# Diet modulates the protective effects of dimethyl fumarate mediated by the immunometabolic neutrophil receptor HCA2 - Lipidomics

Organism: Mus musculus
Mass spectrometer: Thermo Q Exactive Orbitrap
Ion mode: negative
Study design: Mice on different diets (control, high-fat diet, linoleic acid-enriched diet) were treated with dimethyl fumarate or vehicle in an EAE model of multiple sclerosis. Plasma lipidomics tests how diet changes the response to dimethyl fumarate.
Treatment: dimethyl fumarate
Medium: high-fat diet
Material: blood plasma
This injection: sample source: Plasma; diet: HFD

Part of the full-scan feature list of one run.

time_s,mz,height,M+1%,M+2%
617,1786.1522,1.5e5,-,-
617,1744.1709,9.6e4,-,-
621,1688.1846,5.1e5,96,79
621,1673.1974,2.9e5,-,-
621,1647.1777,2.1e5,-,-
624,892.6080,5.8e5,66,-
624,1609.1914,4.9e5,91,-
624,1024.5232,4.9e5,70,-
624,1748.1271,4.9e5,82,59
624,773.5350,4.8e5,-,-
624,844.5939,4.1e5,-,-
624,1816.1148,2.9e5,-,-
624,1677.1837,2.5e5,107,88
624,922.6194,2.4e5,-,-
624,1745.1653,2.0e5,76,-
624,979.5615,1.7e5,-,-
624,1884.1063,1.1e5,-,-
624,1860.1131,1.0e5,-,-
624,1886.1055,8.1e4,-,-
628,792.5789,3.5e5,-,-
628,2345.7010,1.7e5,116,-
628,1646.1494,1.6e5,158,-
632,1706.1553,6.1e5,92,-
632,1674.1118,5.6e5,88,-
632,892.5345,5.4e5,-,-
632,1588.1499,4.1e5,79,-
632,1548.1556,3.6e5,115,-
632,754.5745,3.0e5,-,-
632,1774.1413,2.4e5,135,-
632,1603.1669,2.3e5,-,-
632,1598.1737,1.7e5,76,-
632,2348.7182,1.4e5,-,-
632,1572.1588,1.4e5,-,-
632,2410.7133,1.1e5,-,-
635,1585.1232,4.7e5,74,-
635,2367.7000,4.3e5,-,-
635,2365.6907,3.2e5,-,-
635,1574.1686,2.9e5,-,-
635,1562.1340,1.6e5,97,-
639,2459.6931,6.7e5,-,-
